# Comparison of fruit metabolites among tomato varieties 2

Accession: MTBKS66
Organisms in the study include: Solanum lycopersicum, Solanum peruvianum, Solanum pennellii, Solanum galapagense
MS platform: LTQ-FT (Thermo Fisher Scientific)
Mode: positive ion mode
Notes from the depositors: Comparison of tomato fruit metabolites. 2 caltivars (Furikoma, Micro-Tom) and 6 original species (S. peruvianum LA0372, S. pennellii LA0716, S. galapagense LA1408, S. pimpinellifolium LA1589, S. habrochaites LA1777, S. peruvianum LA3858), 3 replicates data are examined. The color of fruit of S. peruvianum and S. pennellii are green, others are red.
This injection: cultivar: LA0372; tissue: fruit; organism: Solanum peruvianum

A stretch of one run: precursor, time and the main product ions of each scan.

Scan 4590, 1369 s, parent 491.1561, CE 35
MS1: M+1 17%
144.825;6  163.121;100  181.030;15  307.176;12  325.026;73  326.109;6  329.337;6  455.131;10  456.021;5  473.492;19

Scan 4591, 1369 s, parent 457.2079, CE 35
165.101;8  191.149;6  209.175;100  421.031;2  439.182;4

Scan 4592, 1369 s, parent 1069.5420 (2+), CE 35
416.379;54  578.442;100  811.530;34  841.563;36  922.591;30  958.693;31  988.580;31  1039.366;34  1039.972;62  1560.537;51

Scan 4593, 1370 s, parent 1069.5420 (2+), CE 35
416.475;40  578.374;100  811.432;15  907.239;28  988.411;19  1003.537;20  1039.506;53  1500.520;32  1560.428;25  1722.583;29

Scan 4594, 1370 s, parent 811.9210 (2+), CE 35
666.292;7  667.048;10  680.271;26  680.953;30  723.520;12  736.671;33  737.420;100  788.972;23  1165.564;10  1166.514;13

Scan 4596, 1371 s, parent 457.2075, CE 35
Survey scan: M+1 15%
165.145;9  191.189;7  209.111;100  421.063;6  438.976;14

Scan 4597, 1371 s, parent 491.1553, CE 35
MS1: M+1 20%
144.994;3  163.140;100  181.139;26  306.913;7  311.185;3  324.236;7  325.066;72  326.204;4  455.120;9  473.140;19

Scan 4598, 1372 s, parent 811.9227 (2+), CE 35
666.235;10  667.081;9  679.990;10  680.836;56  723.309;11  736.722;37  737.471;100  788.938;22  1165.406;10  1166.501;16

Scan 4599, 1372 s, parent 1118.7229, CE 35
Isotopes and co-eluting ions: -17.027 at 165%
596.102;18  790.153;28  800.693;26  902.740;14  956.548;100  1027.105;34  1041.066;5  1058.361;67  1101.065;19

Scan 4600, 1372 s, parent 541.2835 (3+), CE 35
456.344;3  482.119;5  491.406;26  497.906;10  509.469;8  510.109;11  525.724;12  680.026;9  736.280;100  736.923;82

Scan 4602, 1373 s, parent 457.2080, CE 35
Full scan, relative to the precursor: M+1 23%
133.099;5  151.108;3  165.190;8  173.033;3  191.184;30  209.232;79  403.028;3  421.015;31  438.452;15  439.057;100

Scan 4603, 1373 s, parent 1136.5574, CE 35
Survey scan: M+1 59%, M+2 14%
458.360;6  620.427;2  944.568;2  1075.900;8  1076.516;100  1118.417;9

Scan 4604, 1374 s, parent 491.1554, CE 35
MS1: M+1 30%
163.096;100  181.103;27  279.169;13  281.159;10  319.281;8  324.919;70  326.141;15  455.361;9  472.314;9  473.091;43

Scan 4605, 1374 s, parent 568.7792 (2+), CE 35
298.103;13  428.353;13  472.659;19  473.427;18  488.170;18  513.867;16  514.492;23  532.302;21  550.259;100  551.568;18

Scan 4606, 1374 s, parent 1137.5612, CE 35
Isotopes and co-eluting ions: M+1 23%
458.325;6  459.391;3  620.352;2  945.385;3  1005.486;2  1076.883;61  1077.532;100  1119.016;3  1119.627;8

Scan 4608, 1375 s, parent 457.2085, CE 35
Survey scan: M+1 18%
133.133;5  191.200;27  209.098;23  403.169;2  420.499;4  421.101;14  438.961;100

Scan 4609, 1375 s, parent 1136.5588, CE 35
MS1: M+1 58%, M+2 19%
458.355;5  620.363;2  1076.370;100  1118.524;6

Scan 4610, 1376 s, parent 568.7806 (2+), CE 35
324.109;20  328.959;19  383.471;16  478.396;17  532.302;21  536.422;18  545.347;22  548.181;17  550.303;100  551.295;47

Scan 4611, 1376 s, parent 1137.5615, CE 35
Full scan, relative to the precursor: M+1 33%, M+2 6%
458.449;3  459.369;3  945.381;2  1077.356;100  1119.446;9

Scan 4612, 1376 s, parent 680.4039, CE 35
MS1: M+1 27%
273.274;2  435.279;3  507.292;3  519.253;3  591.217;4  606.290;8  620.344;100  662.463;4

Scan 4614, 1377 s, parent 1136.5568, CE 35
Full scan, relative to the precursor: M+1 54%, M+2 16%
458.450;7  1076.482;100  1118.546;10

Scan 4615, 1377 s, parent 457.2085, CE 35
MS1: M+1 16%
133.126;3  191.169;29  209.213;26  395.281;2  403.169;2  420.936;21  438.972;100

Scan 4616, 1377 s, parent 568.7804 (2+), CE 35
319.128;13  408.190;14  468.129;17  487.480;22  515.202;38  532.302;25  548.068;19  550.197;100  551.388;72  631.304;15

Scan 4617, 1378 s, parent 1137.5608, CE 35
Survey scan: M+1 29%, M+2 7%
458.392;4  459.363;4  1076.555;29  1077.402;100  1119.513;9

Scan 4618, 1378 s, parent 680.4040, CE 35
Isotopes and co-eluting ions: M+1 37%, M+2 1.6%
435.234;2  507.176;3  519.254;3  591.332;4  606.320;8  620.362;100  662.342;4

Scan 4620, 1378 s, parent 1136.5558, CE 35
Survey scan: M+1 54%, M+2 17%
458.378;5  620.457;3  1076.393;100  1118.528;9

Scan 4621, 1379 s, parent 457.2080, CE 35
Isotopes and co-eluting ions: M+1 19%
133.001;9  151.143;9  191.226;23  209.241;100  313.374;8  356.790;6  413.032;10  421.110;30  438.988;86  440.147;16

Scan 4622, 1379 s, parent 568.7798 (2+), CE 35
386.255;12  406.098;14  429.630;12  487.649;21  532.350;28  545.233;17  548.184;38  550.101;100  551.260;57  727.595;16

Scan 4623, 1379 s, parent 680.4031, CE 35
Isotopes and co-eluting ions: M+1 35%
435.311;2  507.208;2  519.288;3  591.240;5  606.268;9  620.382;100  662.455;5

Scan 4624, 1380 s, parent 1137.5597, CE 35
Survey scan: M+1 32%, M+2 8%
458.360;5  459.376;3  1076.632;40  1077.468;100  1118.905;4  1119.531;9

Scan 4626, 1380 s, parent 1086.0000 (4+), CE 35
1045.635;13  1050.191;23  1052.883;21  1057.252;33  1333.780;13  1349.269;7  1365.797;22  1371.265;41  1403.394;28  1409.238;100

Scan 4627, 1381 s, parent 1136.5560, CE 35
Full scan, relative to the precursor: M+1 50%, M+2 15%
458.400;5  944.483;2  1076.446;100  1118.433;10

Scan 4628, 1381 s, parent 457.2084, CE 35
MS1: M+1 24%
149.185;4  193.223;4  209.162;100  395.147;3  420.734;3  421.354;3  438.861;6  439.502;3

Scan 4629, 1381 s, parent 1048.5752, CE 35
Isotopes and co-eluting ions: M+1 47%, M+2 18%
412.424;2  430.480;3  916.608;3  1030.549;100  1031.521;3

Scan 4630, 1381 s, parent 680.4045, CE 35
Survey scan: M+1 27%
435.314;3  507.282;3  519.286;3  591.164;3  606.217;7  620.412;100  648.307;3  662.365;5

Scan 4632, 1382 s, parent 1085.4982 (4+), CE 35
1050.254;15  1052.819;25  1057.183;34  1354.172;9  1359.682;9  1365.293;11  1365.955;9  1371.648;36  1403.415;24  1409.259;100

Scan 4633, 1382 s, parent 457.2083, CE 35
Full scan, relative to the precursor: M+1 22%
149.188;4  151.166;12  165.151;7  191.127;5  193.200;3  209.237;100  421.178;5  438.957;6

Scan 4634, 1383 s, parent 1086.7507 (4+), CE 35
1046.217;18  1048.820;14  1050.668;22  1053.642;34  1057.553;32  1366.178;24  1372.209;67  1403.864;32  1409.419;59  1410.159;100

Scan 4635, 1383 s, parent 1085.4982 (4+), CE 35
1045.584;13  1052.450;21  1056.696;34  1354.001;11  1365.272;17  1371.258;54  1375.010;11  1403.071;26  1408.861;100  1409.597;12

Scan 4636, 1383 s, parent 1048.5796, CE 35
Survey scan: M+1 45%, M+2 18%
412.381;3  430.428;2  916.528;4  1030.529;100  1031.583;4

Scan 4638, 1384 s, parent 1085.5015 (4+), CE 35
1048.453;8  1050.196;12  1052.904;18  1057.213;20  1365.526;15  1371.082;16  1371.726;19  1375.788;6  1403.503;17  1409.339;100

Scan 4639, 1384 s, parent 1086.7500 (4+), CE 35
1046.220;17  1048.962;15  1050.387;17  1053.058;28  1057.591;47  1366.293;25  1372.245;70  1404.077;42  1409.582;100  1410.243;89

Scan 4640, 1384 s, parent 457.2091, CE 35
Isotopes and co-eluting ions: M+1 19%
165.044;9  191.183;11  209.174;100  317.388;3  349.049;3  354.372;3  399.095;4  421.360;12  434.398;5  438.951;12

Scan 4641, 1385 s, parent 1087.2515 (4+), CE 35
1046.363;8  1050.658;8  1053.345;15  1057.940;15  1356.153;9  1366.771;15  1372.506;32  1376.805;8  1404.300;14  1410.313;100

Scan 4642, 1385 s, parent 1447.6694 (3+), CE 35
1365.449;8  1371.037;11  1388.068;7  1393.780;13  1397.486;14  1399.379;10  1402.516;10  1403.128;42  1408.963;100  1426.728;7

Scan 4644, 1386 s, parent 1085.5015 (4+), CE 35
1045.923;14  1048.319;12  1050.204;11  1052.854;15  1057.289;21  1356.571;10  1365.514;10  1371.510;60  1403.602;27  1409.338;100

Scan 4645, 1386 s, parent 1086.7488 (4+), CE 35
1042.101;7  1046.240;9  1048.872;13  1050.598;16  1053.166;19  1057.736;20  1366.234;18  1372.205;39  1404.092;15  1409.897;100

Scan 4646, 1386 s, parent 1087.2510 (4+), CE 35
1049.083;8  1050.975;14  1053.520;14  1058.052;18  1366.532;12  1372.059;12  1372.666;19  1404.255;19  1404.970;9  1410.253;100

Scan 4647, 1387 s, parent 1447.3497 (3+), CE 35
1365.268;9  1366.036;9  1394.296;10  1397.365;12  1398.101;15  1399.578;12  1400.297;8  1403.003;24  1403.812;26  1409.191;100

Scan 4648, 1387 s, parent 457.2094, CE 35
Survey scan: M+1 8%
165.120;9  191.225;14  209.123;100  229.076;7  271.270;5  331.131;5  349.161;7  377.708;6  439.277;8  440.320;8

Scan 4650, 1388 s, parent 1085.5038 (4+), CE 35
1045.923;9  1052.855;9  1057.052;14  1354.756;13  1365.603;24  1370.958;14  1371.657;14  1397.859;9  1403.380;25  1409.223;100

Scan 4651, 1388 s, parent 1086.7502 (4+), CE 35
1057.536;15  1355.482;19  1365.959;16  1366.617;21  1371.548;28  1372.297;48  1403.566;20  1404.435;19  1409.549;100  1410.182;92

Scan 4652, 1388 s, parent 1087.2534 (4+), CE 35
1049.244;15  1050.819;15  1053.567;20  1057.634;19  1058.339;12  1366.861;12  1372.578;44  1403.992;14  1410.215;100  1411.058;22

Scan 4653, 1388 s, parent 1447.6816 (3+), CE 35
1365.734;16  1371.395;25  1375.659;11  1382.523;13  1397.416;38  1399.743;28  1403.045;43  1403.719;11  1408.771;100  1409.392;79

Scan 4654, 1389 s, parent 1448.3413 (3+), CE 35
1371.609;24  1388.615;14  1391.722;15  1393.920;19  1398.240;23  1400.345;25  1403.302;32  1404.012;39  1409.169;78  1409.822;100

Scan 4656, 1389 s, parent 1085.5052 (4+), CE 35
1024.753;10  1052.637;18  1056.931;14  1316.883;8  1338.119;8  1354.828;12  1365.476;10  1371.564;33  1403.331;26  1409.227;100

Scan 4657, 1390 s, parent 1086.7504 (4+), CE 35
1048.679;19  1050.708;30  1053.671;17  1057.368;19  1365.881;37  1366.686;18  1372.029;69  1403.964;40  1409.503;99  1410.157;100

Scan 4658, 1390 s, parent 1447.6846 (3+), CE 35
1359.433;9  1365.008;10  1371.193;19  1391.467;12  1393.981;11  1397.200;26  1399.481;18  1403.069;31  1403.990;7  1408.958;100

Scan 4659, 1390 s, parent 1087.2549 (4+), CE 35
1046.654;21  1048.807;22  1051.212;35  1053.663;43  1057.787;23  1367.135;22  1372.780;52  1404.621;32  1410.011;100  1410.772;49

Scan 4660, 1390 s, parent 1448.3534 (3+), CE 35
1365.481;27  1371.510;22  1372.264;14  1391.657;18  1394.450;21  1397.779;36  1400.126;28  1403.460;65  1409.209;100  1409.889;59

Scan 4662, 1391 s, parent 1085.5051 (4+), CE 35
1045.805;13  1048.626;8  1052.767;20  1057.313;21  1354.669;13  1365.805;31  1371.663;33  1397.575;11  1403.427;26  1409.209;100

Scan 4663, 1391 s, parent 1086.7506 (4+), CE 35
1046.331;20  1048.699;22  1053.011;27  1057.541;51  1366.974;18  1372.002;51  1372.737;17  1403.703;30  1409.617;100  1410.405;67

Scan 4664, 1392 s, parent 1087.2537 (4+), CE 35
1046.585;9  1049.051;11  1051.058;18  1053.402;15  1057.668;12  1355.858;9  1366.938;11  1372.466;44  1404.342;23  1410.210;100

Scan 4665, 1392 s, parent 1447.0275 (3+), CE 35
1365.233;21  1370.776;15  1371.443;18  1387.972;16  1393.408;18  1394.316;14  1397.096;15  1403.118;57  1408.431;23  1409.072;100

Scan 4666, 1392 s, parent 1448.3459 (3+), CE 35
1357.026;6  1359.782;8  1366.291;8  1371.717;13  1388.562;5  1397.488;13  1400.486;12  1403.294;26  1403.997;17  1409.490;100

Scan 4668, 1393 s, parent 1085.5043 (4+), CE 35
1050.307;20  1052.611;29  1057.327;28  1356.918;11  1365.628;20  1371.201;15  1371.851;44  1402.975;12  1403.824;18  1409.376;100

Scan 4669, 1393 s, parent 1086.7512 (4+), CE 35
1029.225;6  1048.814;9  1053.290;19  1057.758;26  1355.402;8  1365.917;9  1366.694;12  1372.366;46  1404.222;22  1409.882;100

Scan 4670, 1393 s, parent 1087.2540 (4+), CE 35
1046.531;25  1050.904;20  1053.829;23  1057.803;35  1355.750;25  1366.614;27  1372.429;68  1404.340;38  1409.968;75  1410.571;100

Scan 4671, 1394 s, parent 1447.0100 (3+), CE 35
1336.862;7  1337.508;6  1362.040;7  1365.554;13  1387.985;6  1394.193;12  1396.980;18  1399.630;27  1403.117;40  1409.019;100

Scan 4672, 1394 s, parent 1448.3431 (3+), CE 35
1360.154;7  1365.633;6  1371.482;6  1389.371;7  1394.425;12  1397.614;21  1400.495;10  1403.501;39  1404.127;20  1409.430;100

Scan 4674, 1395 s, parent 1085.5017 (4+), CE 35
1024.785;9  1045.848;8  1050.303;17  1052.975;27  1057.370;26  1365.820;13  1371.748;48  1403.683;21  1408.869;9  1409.619;100

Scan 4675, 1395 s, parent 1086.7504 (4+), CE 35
1053.337;19  1057.737;39  1355.835;22  1366.194;20  1372.113;73  1398.048;15  1403.514;13  1404.260;28  1409.740;100  1410.452;37

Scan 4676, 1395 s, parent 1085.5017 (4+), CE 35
1045.563;18  1049.988;29  1052.571;20  1056.904;34  1359.881;13  1364.998;17  1370.824;26  1371.437;27  1403.009;25  1408.821;100

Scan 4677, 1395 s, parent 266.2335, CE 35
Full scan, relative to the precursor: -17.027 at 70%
165.994;11  167.081;8  174.038;7  201.931;54  222.199;21  223.162;8  238.030;100  248.154;10  249.086;63  258.304;55

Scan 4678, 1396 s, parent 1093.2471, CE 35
1027.702;21  1031.617;31  1036.490;14  1051.351;16  1052.178;13  1053.094;39  1055.885;44  1057.462;52  1059.943;95  1064.480;100

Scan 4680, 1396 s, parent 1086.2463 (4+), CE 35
1050.413;15  1052.838;23  1057.365;31  1333.968;10  1338.108;10  1360.029;14  1365.815;18  1371.710;55  1409.363;100  1410.092;10

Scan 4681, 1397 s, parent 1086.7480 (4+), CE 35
1048.912;10  1050.774;12  1053.638;8  1057.850;24  1360.480;12  1366.182;19  1372.123;40  1403.701;13  1404.613;8  1409.861;100

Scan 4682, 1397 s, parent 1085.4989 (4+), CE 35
1048.289;30  1049.886;17  1052.518;44  1057.078;18  1285.862;16  1359.891;17  1365.369;26  1371.068;76  1403.006;18  1408.892;100

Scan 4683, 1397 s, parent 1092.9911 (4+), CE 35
1031.662;26  1055.739;23  1059.748;44  1064.110;32  1375.056;20  1381.040;76  1407.140;26  1412.796;32  1418.488;100  1419.329;82

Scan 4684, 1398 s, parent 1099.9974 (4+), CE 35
1055.541;12  1060.042;13  1064.226;15  1066.868;20  1071.263;16  1378.705;12  1383.946;11  1390.206;37  1422.065;14  1427.875;100

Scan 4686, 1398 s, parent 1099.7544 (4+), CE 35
1038.926;17  1062.612;29  1064.545;12  1066.899;34  1071.323;33  1384.467;14  1390.369;42  1422.656;30  1427.629;30  1428.348;100

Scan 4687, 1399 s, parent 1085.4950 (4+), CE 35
1050.223;11  1052.497;11  1057.130;16  1354.760;10  1365.653;10  1371.402;27  1372.028;12  1403.193;17  1403.934;11  1409.200;100

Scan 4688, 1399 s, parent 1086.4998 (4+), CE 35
1046.157;15  1050.629;23  1053.235;28  1057.274;19  1058.006;13  1365.845;19  1371.912;47  1403.733;25  1409.171;16  1409.813;100

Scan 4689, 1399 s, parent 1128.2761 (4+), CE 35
1088.439;22  1092.622;14  1095.524;34  1099.702;52  1411.518;10  1422.290;19  1427.537;17  1428.219;55  1459.912;16  1465.758;100

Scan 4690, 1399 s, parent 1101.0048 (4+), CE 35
1063.196;13  1064.996;14  1067.525;27  1071.864;22  1385.308;21  1390.964;30  1391.726;9  1422.758;11  1423.375;8  1428.795;100

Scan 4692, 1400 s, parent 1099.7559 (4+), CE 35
1055.960;12  1060.105;11  1063.014;23  1064.545;19  1067.289;25  1071.799;20  1385.246;12  1390.611;35  1422.763;15  1428.446;100

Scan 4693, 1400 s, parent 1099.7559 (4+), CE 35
1059.764;16  1060.864;10  1062.395;11  1064.178;13  1066.717;18  1071.007;10  1352.144;9  1389.931;60  1422.020;16  1427.649;100

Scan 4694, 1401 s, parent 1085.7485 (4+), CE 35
1041.299;7  1045.596;6  1048.360;14  1050.302;10  1052.543;14  1057.108;18  1333.579;6  1371.573;22  1403.196;8  1409.202;100

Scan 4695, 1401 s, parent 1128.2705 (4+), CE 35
1090.756;27  1092.469;30  1095.310;53  1099.581;59  1422.082;26  1427.619;34  1428.265;82  1459.863;39  1465.572;100  1466.208;67

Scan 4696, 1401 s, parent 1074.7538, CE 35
475.337;66  572.249;59  735.493;32  749.744;100  818.224;32  912.406;93  913.434;37  1014.411;63  1038.319;57  1056.175;82

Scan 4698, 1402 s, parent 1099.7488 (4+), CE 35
1062.669;20  1064.523;21  1067.060;58  1071.438;32  1373.255;14  1384.417;22  1390.410;66  1422.333;24  1427.712;50  1428.370;100

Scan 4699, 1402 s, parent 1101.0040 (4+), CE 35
1060.425;17  1062.906;16  1065.063;14  1067.624;36  1071.718;30  1072.331;14  1391.248;52  1423.095;21  1428.366;54  1429.021;100

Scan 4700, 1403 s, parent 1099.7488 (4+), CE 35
1055.484;19  1059.733;12  1066.588;37  1071.174;35  1384.414;29  1390.003;44  1407.091;13  1416.386;12  1427.768;100  1428.418;31

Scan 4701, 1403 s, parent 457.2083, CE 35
150.989;7  163.163;10  173.213;5  191.131;42  209.215;100  383.370;4  395.182;7  421.091;19  439.253;21  440.088;6

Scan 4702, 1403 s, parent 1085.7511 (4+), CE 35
1041.376;10  1045.861;12  1049.886;22  1052.641;27  1057.081;17  1365.704;11  1370.911;23  1371.546;28  1403.131;24  1409.000;100

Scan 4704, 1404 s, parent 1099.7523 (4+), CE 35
1062.063;8  1062.756;15  1064.228;12  1067.034;18  1071.417;27  1384.688;18  1390.558;51  1422.490;17  1427.653;19  1428.381;100

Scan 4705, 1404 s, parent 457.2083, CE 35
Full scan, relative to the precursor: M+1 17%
151.138;7  163.144;7  173.156;12  191.196;69  209.193;100  213.082;6  295.211;9  395.153;16  421.046;29  439.038;43

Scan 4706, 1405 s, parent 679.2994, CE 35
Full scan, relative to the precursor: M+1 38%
401.211;6  464.249;13  490.129;15  508.123;8  522.110;32  603.259;4  611.229;6  629.166;13  643.225;7  647.153;100

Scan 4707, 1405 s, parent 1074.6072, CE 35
539.916;9  911.480;15  913.267;24  1029.524;100  1031.797;7  1056.593;24  1059.766;56

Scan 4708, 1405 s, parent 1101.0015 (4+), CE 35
1063.224;24  1064.958;28  1067.485;49  1071.912;39  1385.159;34  1390.588;21  1391.282;55  1422.885;32  1428.432;75  1429.074;100
